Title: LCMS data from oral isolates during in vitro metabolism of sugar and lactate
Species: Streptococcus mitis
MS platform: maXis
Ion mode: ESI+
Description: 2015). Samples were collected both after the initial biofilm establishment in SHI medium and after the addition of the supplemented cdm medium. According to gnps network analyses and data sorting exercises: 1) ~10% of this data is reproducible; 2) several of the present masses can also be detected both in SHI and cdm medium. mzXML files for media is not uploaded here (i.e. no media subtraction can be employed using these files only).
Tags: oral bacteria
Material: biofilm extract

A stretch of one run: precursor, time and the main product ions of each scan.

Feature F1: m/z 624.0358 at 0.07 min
622.029 Th / 100
540.006 Th / 12
475.993 Th / 5
477.990 Th / 5
558.017 Th / 4
624.028 Th / 4
455.986 Th / 4
393.970 Th / 4
413.980 Th / 3
311.947 Th / 3
415.971 Th / 2
228.908 Th / 2

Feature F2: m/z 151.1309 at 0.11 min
135.103 Th / 100
134.096 Th / 37
136.107 Th / 27
151.130 Th / 23
120.080 Th / 10
118.063 Th / 7
137.109 Th / 5
107.071 Th / 4
104.048 Th / 3
95.087 Th / 3
105.056 Th / 3
123.056 Th / 3
133.088 Th / 3
134.940 Th / 3
108.085 Th / 3
106.001 Th / 3
138.088 Th / 3
128.013 Th / 2
115.055 Th / 2
139.093 Th / 2
149.022 Th / 2
119.066 Th / 2
139.061 Th / 2
118.145 Th / 2
135.063 Th / 2
122.056 Th / 2
148.104 Th / 2
121.079 Th / 2
132.003 Th / 2

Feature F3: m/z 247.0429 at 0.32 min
247.041 Th / 100
245.058 Th / 15
154.075 Th / 15
120.079 Th / 14
220.017 Th / 14
156.946 Th / 14
183.012 Th / 13
173.031 Th / 13
192.026 Th / 13
212.939 Th / 13
188.029 Th / 13
144.981 Th / 12
204.968 Th / 12
167.082 Th / 12
182.033 Th / 12
245.101 Th / 12
144.012 Th / 11
202.010 Th / 11
134.940 Th / 11
229.038 Th / 11
130.999 Th / 10
193.056 Th / 10
110.978 Th / 10
202.973 Th / 10
222.017 Th / 10
207.070 Th / 9
129.993 Th / 9
187.074 Th / 9
153.011 Th / 9
191.024 Th / 9
232.035 Th / 9
128.953 Th / 8
208.042 Th / 8
200.102 Th / 8
164.959 Th / 8
241.952 Th / 7

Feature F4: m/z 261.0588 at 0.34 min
261.058 Th / 100
229.031 Th / 30
259.044 Th / 15
156.983 Th / 10
200.009 Th / 9
241.101 Th / 8
164.020 Th / 8
182.993 Th / 8
201.151 Th / 8
246.968 Th / 8
128.062 Th / 7
243.015 Th / 7
203.009 Th / 7
259.204 Th / 7
230.029 Th / 7
128.935 Th / 7
183.904 Th / 7
221.000 Th / 7
202.865 Th / 6
118.916 Th / 6
156.953 Th / 6
203.058 Th / 6
161.059 Th / 6
124.924 Th / 6
228.159 Th / 6
243.043 Th / 6
98.974 Th / 5
259.092 Th / 5
186.991 Th / 5
231.002 Th / 5
211.050 Th / 5
196.964 Th / 5
242.039 Th / 4
231.033 Th / 4
228.983 Th / 4
216.008 Th / 4

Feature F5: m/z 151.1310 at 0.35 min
135.103 Th / 100
134.096 Th / 51
151.130 Th / 42
136.108 Th / 18
120.081 Th / 14
107.071 Th / 6
106.062 Th / 6
134.940 Th / 5
135.030 Th / 5
114.933 Th / 5
109.090 Th / 5
117.066 Th / 4
131.166 Th / 4
133.083 Th / 4
122.102 Th / 4
124.011 Th / 4
108.083 Th / 4
119.064 Th / 4
122.062 Th / 4
126.128 Th / 4
118.067 Th / 3
132.004 Th / 3
113.036 Th / 3
137.134 Th / 2

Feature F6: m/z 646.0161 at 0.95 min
644.011 Th / 100
646.012 Th / 11
644.117 Th / 3
643.037 Th / 3
513.004 Th / 3
506.296 Th / 3
553.973 Th / 3
469.460 Th / 3
313.207 Th / 3
642.860 Th / 3
606.932 Th / 2
252.975 Th / 2
261.964 Th / 2
347.993 Th / 2
285.055 Th / 2
434.957 Th / 2
276.008 Th / 2
342.836 Th / 2
309.888 Th / 2

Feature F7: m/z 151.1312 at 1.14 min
135.103 Th / 100
134.095 Th / 48
136.105 Th / 23
151.130 Th / 17
120.081 Th / 10
148.113 Th / 8
131.999 Th / 7
121.083 Th / 6
132.077 Th / 6
94.069 Th / 5
107.079 Th / 5
118.063 Th / 5
119.066 Th / 5
138.082 Th / 5
92.056 Th / 5
91.059 Th / 5
110.005 Th / 4
136.073 Th / 4
110.974 Th / 4
133.086 Th / 3
137.111 Th / 3
84.009 Th / 3

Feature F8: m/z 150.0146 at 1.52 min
135.103 Th / 100
134.097 Th / 35
120.081 Th / 35
132.005 Th / 19
120.045 Th / 13
124.073 Th / 11
133.083 Th / 10
110.976 Th / 10
132.084 Th / 10
136.108 Th / 9
110.057 Th / 9
106.064 Th / 9
134.977 Th / 9
122.093 Th / 9
95.073 Th / 8
148.110 Th / 7

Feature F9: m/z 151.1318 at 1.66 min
135.102 Th / 100
134.097 Th / 56
148.109 Th / 36
151.129 Th / 32
136.105 Th / 30
132.004 Th / 19
119.027 Th / 18
120.087 Th / 17
110.012 Th / 16
72.991 Th / 15
119.073 Th / 14
116.937 Th / 13
132.077 Th / 13
95.085 Th / 12
98.974 Th / 12
135.980 Th / 10
141.101 Th / 9

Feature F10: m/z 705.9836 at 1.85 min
644.010 Th / 100
645.011 Th / 42
510.798 Th / 22
499.859 Th / 18
321.975 Th / 17
493.008 Th / 17
289.203 Th / 16
287.922 Th / 15
360.250 Th / 15
227.003 Th / 14
299.945 Th / 14
613.467 Th / 14
107.965 Th / 14
414.978 Th / 13
532.837 Th / 13
538.004 Th / 13
582.012 Th / 13
445.047 Th / 12
520.927 Th / 12
261.124 Th / 11
602.039 Th / 11
705.979 Th / 11
465.046 Th / 10
549.513 Th / 10
622.028 Th / 10
646.013 Th / 10
508.282 Th / 9
557.985 Th / 9
625.459 Th / 9
687.980 Th / 9
404.800 Th / 8
426.765 Th / 8
326.904 Th / 8
184.955 Th / 8
478.007 Th / 8
657.516 Th / 8

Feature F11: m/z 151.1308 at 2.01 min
135.103 Th / 100
151.130 Th / 70
134.098 Th / 57
120.080 Th / 22
133.005 Th / 18
136.105 Th / 15
124.011 Th / 13
132.001 Th / 12
134.948 Th / 12
118.067 Th / 10
135.167 Th / 10
103.048 Th / 10
128.017 Th / 10
91.057 Th / 10
117.070 Th / 9
110.976 Th / 8
113.871 Th / 7
110.145 Th / 7
132.077 Th / 5
106.066 Th / 5

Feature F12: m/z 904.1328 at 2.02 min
644.008 Th / 100
645.016 Th / 37
283.104 Th / 32
391.954 Th / 8
302.117 Th / 7
664.905 Th / 7
768.020 Th / 7
690.980 Th / 6
436.976 Th / 6
617.407 Th / 6
696.946 Th / 6
765.966 Th / 6
439.034 Th / 6
261.124 Th / 6
508.475 Th / 5
558.107 Th / 5
705.970 Th / 5
279.191 Th / 5
653.042 Th / 5
739.932 Th / 5
629.412 Th / 5
334.839 Th / 5
527.763 Th / 4
612.092 Th / 4
519.062 Th / 4
713.978 Th / 4
622.035 Th / 3
614.394 Th / 3
284.104 Th / 3

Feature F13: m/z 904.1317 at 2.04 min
644.011 Th / 100
283.103 Th / 34
284.105 Th / 13
645.002 Th / 13
646.007 Th / 10
507.098 Th / 9
643.819 Th / 8
293.146 Th / 7
536.910 Th / 7
597.045 Th / 7
812.999 Th / 7
711.427 Th / 7
543.122 Th / 7
356.997 Th / 6
621.598 Th / 6
648.519 Th / 5
649.741 Th / 5
622.040 Th / 5
560.164 Th / 5
766.350 Th / 5
901.047 Th / 5
391.379 Th / 5
623.023 Th / 5
818.627 Th / 5
419.943 Th / 5
579.935 Th / 5
664.028 Th / 5
522.482 Th / 4
374.890 Th / 4
534.911 Th / 4
716.341 Th / 4
899.912 Th / 4
463.057 Th / 4
135.016 Th / 4
858.838 Th / 4

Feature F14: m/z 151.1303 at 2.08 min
135.103 Th / 100
134.096 Th / 62
136.104 Th / 49
151.131 Th / 44
120.081 Th / 38
149.098 Th / 19
111.007 Th / 17
135.003 Th / 17
110.009 Th / 16
148.117 Th / 15
128.024 Th / 14
132.005 Th / 14
122.095 Th / 14
128.983 Th / 13
104.047 Th / 13
137.027 Th / 12
149.127 Th / 10

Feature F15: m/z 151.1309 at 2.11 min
135.104 Th / 100
134.095 Th / 66
136.108 Th / 36
132.003 Th / 30
120.080 Th / 23
106.066 Th / 19
128.015 Th / 19
94.063 Th / 18
121.024 Th / 16
122.018 Th / 16
108.085 Th / 14
110.009 Th / 14
110.057 Th / 14
119.034 Th / 13
116.928 Th / 11
151.131 Th / 10
122.855 Th / 10

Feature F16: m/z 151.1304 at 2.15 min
135.104 Th / 100
151.130 Th / 46
136.105 Th / 33
134.096 Th / 30
134.118 Th / 15
136.182 Th / 14
119.075 Th / 14
106.066 Th / 14
134.961 Th / 14
110.978 Th / 12
120.080 Th / 11
131.997 Th / 6
135.878 Th / 6
128.998 Th / 6

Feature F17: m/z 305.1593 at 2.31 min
305.156 Th / 100
251.887 Th / 13
171.125 Th / 13
250.981 Th / 13
121.015 Th / 12
189.996 Th / 12
212.983 Th / 10
196.001 Th / 10
128.985 Th / 10
289.074 Th / 10
288.239 Th / 9
286.276 Th / 8
168.030 Th / 8
282.029 Th / 8
263.900 Th / 8
140.895 Th / 7
285.048 Th / 7
149.010 Th / 7
301.115 Th / 7

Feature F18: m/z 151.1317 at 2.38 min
135.102 Th / 100
151.129 Th / 36
132.004 Th / 25
120.080 Th / 20
134.097 Th / 18
119.018 Th / 12
117.055 Th / 12
128.980 Th / 10
136.100 Th / 10
133.081 Th / 9
139.054 Th / 8
110.978 Th / 8
134.945 Th / 8
146.032 Th / 8
118.067 Th / 7
148.113 Th / 7

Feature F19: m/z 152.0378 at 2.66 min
150.126 Th / 100
135.104 Th / 64
136.107 Th / 44
132.002 Th / 24
110.003 Th / 17
150.015 Th / 16
107.053 Th / 13
110.020 Th / 11
135.959 Th / 11
120.083 Th / 11
128.017 Th / 11
110.978 Th / 11
133.012 Th / 10
134.096 Th / 10
114.907 Th / 9
136.924 Th / 8
112.957 Th / 8
149.986 Th / 7
146.885 Th / 6

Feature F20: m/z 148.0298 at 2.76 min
135.104 Th / 100
134.095 Th / 43
120.078 Th / 26
132.003 Th / 23
106.004 Th / 19
107.073 Th / 14
148.033 Th / 13
118.052 Th / 12
136.110 Th / 12
124.014 Th / 11
100.932 Th / 10
117.051 Th / 10
134.940 Th / 10
134.003 Th / 9
124.124 Th / 8
133.957 Th / 8
110.980 Th / 7

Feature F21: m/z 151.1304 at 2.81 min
135.103 Th / 100
134.097 Th / 52
151.130 Th / 22
110.009 Th / 15
136.106 Th / 13
120.078 Th / 11
115.055 Th / 11
113.939 Th / 10
116.990 Th / 9
93.066 Th / 9
128.017 Th / 9
119.073 Th / 8
135.154 Th / 8
118.065 Th / 7
107.061 Th / 6
122.093 Th / 6
137.013 Th / 6
149.122 Th / 6
134.123 Th / 4
148.110 Th / 4

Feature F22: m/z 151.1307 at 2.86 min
135.104 Th / 100
134.097 Th / 32
136.105 Th / 30
151.130 Th / 16
135.936 Th / 11
110.975 Th / 10
132.004 Th / 10
105.056 Th / 10
135.147 Th / 10
120.084 Th / 9
108.087 Th / 9
106.062 Th / 8
146.993 Th / 8
120.157 Th / 7
121.086 Th / 5
118.063 Th / 5

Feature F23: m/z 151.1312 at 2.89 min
135.104 Th / 100
134.096 Th / 38
120.079 Th / 22
151.130 Th / 15
136.109 Th / 14
93.050 Th / 10
107.071 Th / 9
106.005 Th / 9
106.064 Th / 9
122.095 Th / 8
138.089 Th / 8
119.066 Th / 7
121.079 Th / 7
110.974 Th / 7
122.018 Th / 7
148.108 Th / 7
133.063 Th / 6
132.002 Th / 6
128.017 Th / 6
137.029 Th / 4

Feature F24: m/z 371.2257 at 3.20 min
319.992 Th / 100
339.106 Th / 99
329.001 Th / 91
200.908 Th / 89
320.128 Th / 88
337.993 Th / 86
117.057 Th / 85
241.968 Th / 82
300.991 Th / 82
321.989 Th / 81
350.853 Th / 81
312.071 Th / 80
356.084 Th / 80
299.963 Th / 77
307.992 Th / 77
350.026 Th / 77
310.992 Th / 73
347.239 Th / 73
368.123 Th / 73
369.349 Th / 70

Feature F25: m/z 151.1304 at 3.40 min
135.103 Th / 100
134.096 Th / 40
151.131 Th / 33
120.079 Th / 19
98.974 Th / 10
125.987 Th / 10
148.115 Th / 9
132.002 Th / 7
136.104 Th / 7
121.083 Th / 7
110.978 Th / 7
136.175 Th / 7
92.053 Th / 6
137.906 Th / 5
134.936 Th / 5

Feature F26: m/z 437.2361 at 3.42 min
437.233 Th / 100
355.998 Th / 19
197.056 Th / 18
247.171 Th / 17
269.968 Th / 16
391.009 Th / 15
418.509 Th / 15
434.816 Th / 15
101.960 Th / 14
158.070 Th / 14
338.993 Th / 14
325.261 Th / 14
435.214 Th / 14
302.017 Th / 14
435.489 Th / 14
154.985 Th / 13
163.004 Th / 13
268.893 Th / 13
293.006 Th / 13
321.218 Th / 13
221.960 Th / 13
363.206 Th / 13
359.133 Th / 11
339.223 Th / 11
332.850 Th / 10
415.165 Th / 10
215.056 Th / 9
226.928 Th / 9
399.273 Th / 9
398.939 Th / 9
291.985 Th / 8
347.176 Th / 8
366.986 Th / 8
302.799 Th / 7
223.871 Th / 7
215.921 Th / 6

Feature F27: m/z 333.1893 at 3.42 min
333.186 Th / 100
180.950 Th / 19
163.147 Th / 16
331.218 Th / 13
163.007 Th / 11
240.098 Th / 11
238.955 Th / 11
263.031 Th / 11
308.103 Th / 11
230.120 Th / 11
242.906 Th / 10
203.918 Th / 10
238.043 Th / 10
273.093 Th / 10
294.066 Th / 10
254.113 Th / 9
248.996 Th / 9
198.913 Th / 8
313.207 Th / 8
211.004 Th / 8
308.023 Th / 8
290.209 Th / 5

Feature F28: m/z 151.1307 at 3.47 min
135.104 Th / 100
134.095 Th / 28
151.131 Th / 23
121.082 Th / 19
132.002 Th / 13
106.003 Th / 11
133.003 Th / 10
146.969 Th / 10
108.076 Th / 10
135.137 Th / 9
110.006 Th / 9
117.860 Th / 8
136.106 Th / 7
109.009 Th / 7
120.076 Th / 7
93.031 Th / 7
137.045 Th / 4
112.951 Th / 4
107.116 Th / 4

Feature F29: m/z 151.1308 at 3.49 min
135.103 Th / 100
134.096 Th / 53
151.129 Th / 29
136.106 Th / 27
120.080 Th / 23
122.094 Th / 14
88.963 Th / 9
122.058 Th / 9
118.074 Th / 7
132.007 Th / 7
110.972 Th / 7
137.113 Th / 7
91.053 Th / 6
106.064 Th / 6
126.045 Th / 6
133.072 Th / 6
116.930 Th / 6
121.088 Th / 6
115.053 Th / 6
127.051 Th / 6
128.985 Th / 5
136.943 Th / 5
110.007 Th / 5
131.086 Th / 5
134.946 Th / 4
135.987 Th / 4

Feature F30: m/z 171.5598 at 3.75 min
160.049 Th / 100
169.058 Th / 51
151.042 Th / 40
132.003 Th / 21
158.017 Th / 20
91.057 Th / 18
161.051 Th / 17
103.057 Th / 17
125.069 Th / 17
168.049 Th / 17
138.059 Th / 16
145.007 Th / 16
129.051 Th / 16
142.043 Th / 16
120.047 Th / 15
128.937 Th / 15
150.015 Th / 14
100.992 Th / 14
105.997 Th / 13
166.173 Th / 13
146.054 Th / 13
148.030 Th / 13
155.059 Th / 12
155.086 Th / 11
160.111 Th / 11
118.067 Th / 11
131.048 Th / 11
110.980 Th / 11
156.107 Th / 11
147.980 Th / 10
151.007 Th / 10
153.063 Th / 9
151.124 Th / 9
128.980 Th / 8
139.851 Th / 7

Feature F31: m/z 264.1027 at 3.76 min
264.100 Th / 100
120.082 Th / 18
160.053 Th / 12
227.033 Th / 9
245.126 Th / 9
155.064 Th / 8
227.130 Th / 8
205.122 Th / 7
124.038 Th / 7
168.051 Th / 7
255.084 Th / 7
159.042 Th / 7
217.133 Th / 6
169.051 Th / 6
149.001 Th / 6
139.052 Th / 6
231.063 Th / 6
209.025 Th / 6
131.041 Th / 6
154.074 Th / 6
241.021 Th / 6
151.041 Th / 6
256.077 Th / 6
258.081 Th / 6
213.032 Th / 6
228.096 Th / 6
153.068 Th / 5
177.160 Th / 5
216.064 Th / 5
221.045 Th / 5
196.950 Th / 5
133.044 Th / 5
140.032 Th / 5
163.007 Th / 5
172.105 Th / 5
174.127 Th / 5

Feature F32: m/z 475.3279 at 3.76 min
475.323 Th / 100
283.073 Th / 17
267.106 Th / 14
380.079 Th / 10
303.080 Th / 9
188.917 Th / 8
342.122 Th / 8
291.129 Th / 8
268.127 Th / 7
351.103 Th / 7
248.898 Th / 7
263.090 Th / 7
293.095 Th / 7
407.210 Th / 7
286.114 Th / 7
124.986 Th / 6
242.975 Th / 6
403.240 Th / 6
405.113 Th / 6
240.981 Th / 6
191.963 Th / 6
350.063 Th / 6
235.043 Th / 6
452.553 Th / 6
245.132 Th / 5
287.068 Th / 5
371.092 Th / 5
461.564 Th / 5
464.433 Th / 5
261.092 Th / 5
204.979 Th / 5
233.085 Th / 5
391.072 Th / 5
319.089 Th / 5
330.092 Th / 5
463.006 Th / 5

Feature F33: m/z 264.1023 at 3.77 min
264.100 Th / 100
160.048 Th / 14
199.059 Th / 11
138.058 Th / 10
120.080 Th / 10
141.039 Th / 9
155.034 Th / 9
129.051 Th / 8
197.014 Th / 8
219.082 Th / 8
218.152 Th / 8
167.039 Th / 8
158.032 Th / 7
149.039 Th / 7
174.989 Th / 7
169.051 Th / 7
146.054 Th / 7
208.022 Th / 7
82.012 Th / 7
187.010 Th / 7
188.069 Th / 7
91.055 Th / 7
159.037 Th / 7
251.985 Th / 7
245.125 Th / 6
220.020 Th / 6
170.054 Th / 6
179.025 Th / 6
245.033 Th / 6
245.226 Th / 6
163.045 Th / 6
182.011 Th / 6
204.077 Th / 6
227.036 Th / 6
195.066 Th / 6
200.046 Th / 6

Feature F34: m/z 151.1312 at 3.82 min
135.104 Th / 100
151.132 Th / 49
134.096 Th / 41
136.107 Th / 16
124.049 Th / 9
94.065 Th / 9
107.072 Th / 9
123.009 Th / 9
110.976 Th / 8
120.080 Th / 8
132.007 Th / 8
115.053 Th / 8
131.084 Th / 8
137.050 Th / 7
117.081 Th / 5
137.169 Th / 5
146.984 Th / 5

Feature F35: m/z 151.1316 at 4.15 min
135.103 Th / 100
134.096 Th / 54
132.003 Th / 21
151.130 Th / 21
136.105 Th / 21
120.078 Th / 17
115.050 Th / 12
107.071 Th / 12
122.058 Th / 11
137.113 Th / 10
108.085 Th / 10
102.047 Th / 9
147.902 Th / 9
121.084 Th / 9
128.962 Th / 9
148.114 Th / 9
134.938 Th / 9
105.999 Th / 9
101.014 Th / 8
104.006 Th / 8
122.093 Th / 8
128.044 Th / 8
128.985 Th / 7
119.071 Th / 7
110.009 Th / 7
137.048 Th / 7
136.871 Th / 7
149.056 Th / 5

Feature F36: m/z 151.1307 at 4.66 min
135.103 Th / 100
134.097 Th / 48
151.130 Th / 27
136.105 Th / 20
120.081 Th / 14
148.110 Th / 11
110.013 Th / 11
132.008 Th / 9
131.009 Th / 8
128.022 Th / 8
93.068 Th / 7
121.084 Th / 7
134.943 Th / 6
107.079 Th / 5
131.087 Th / 5
106.064 Th / 5
121.066 Th / 5

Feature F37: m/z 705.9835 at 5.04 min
644.010 Th / 100
645.004 Th / 19
705.979 Th / 17
580.190 Th / 16
487.316 Th / 15
416.923 Th / 14
373.955 Th / 14
521.983 Th / 12
393.260 Th / 12
603.013 Th / 11
509.095 Th / 11
563.028 Th / 11
579.256 Th / 11
568.600 Th / 11
361.956 Th / 11
517.962 Th / 11
259.000 Th / 10
337.273 Th / 10
356.013 Th / 10
516.979 Th / 10
697.489 Th / 10
191.074 Th / 10
157.985 Th / 10
646.003 Th / 10
673.076 Th / 10
277.989 Th / 9
483.895 Th / 9
555.131 Th / 9
622.026 Th / 9
429.904 Th / 8
591.704 Th / 8
334.971 Th / 8
613.113 Th / 8
623.044 Th / 7
380.930 Th / 7
685.984 Th / 7

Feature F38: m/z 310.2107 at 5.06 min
250.176 Th / 100
251.178 Th / 29
310.208 Th / 16
280.114 Th / 12
220.957 Th / 11
141.001 Th / 11
135.000 Th / 10
188.920 Th / 10
156.891 Th / 10
277.005 Th / 9
284.988 Th / 8
308.299 Th / 8
162.999 Th / 8
253.149 Th / 8
263.164 Th / 8
308.097 Th / 8
101.946 Th / 8
191.982 Th / 8
228.908 Th / 8
308.219 Th / 8
302.152 Th / 8
232.087 Th / 8
232.985 Th / 7
272.163 Th / 7
132.959 Th / 7
288.070 Th / 7
294.975 Th / 7
202.950 Th / 6
248.874 Th / 6
252.188 Th / 6
207.039 Th / 5
246.103 Th / 5
286.866 Th / 4

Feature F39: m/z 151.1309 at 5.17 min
135.104 Th / 100
134.096 Th / 33
136.106 Th / 21
151.130 Th / 20
120.081 Th / 11
107.069 Th / 6
121.088 Th / 4
133.088 Th / 4
137.108 Th / 4
117.069 Th / 3
132.005 Th / 3
91.053 Th / 3
119.075 Th / 3
93.922 Th / 3
130.004 Th / 3
118.923 Th / 3
117.053 Th / 3
108.072 Th / 3
134.966 Th / 3
122.097 Th / 3
148.110 Th / 3
118.067 Th / 2
141.004 Th / 2
149.119 Th / 2
109.990 Th / 2

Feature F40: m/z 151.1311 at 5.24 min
135.104 Th / 100
134.096 Th / 51
151.130 Th / 38
136.107 Th / 23
120.079 Th / 21
132.005 Th / 14
119.047 Th / 7
136.929 Th / 6
110.074 Th / 6
117.068 Th / 6
119.073 Th / 6
121.081 Th / 5
133.086 Th / 5
106.001 Th / 5
133.005 Th / 5
109.091 Th / 5
103.057 Th / 5
95.071 Th / 4
146.981 Th / 4
107.994 Th / 4
136.827 Th / 4
136.971 Th / 4
138.087 Th / 4
89.906 Th / 4
133.159 Th / 4
134.846 Th / 4
137.099 Th / 4
122.093 Th / 4
128.985 Th / 4
110.979 Th / 4
111.991 Th / 4
133.962 Th / 3
148.108 Th / 3
94.073 Th / 3
135.031 Th / 3
147.085 Th / 2
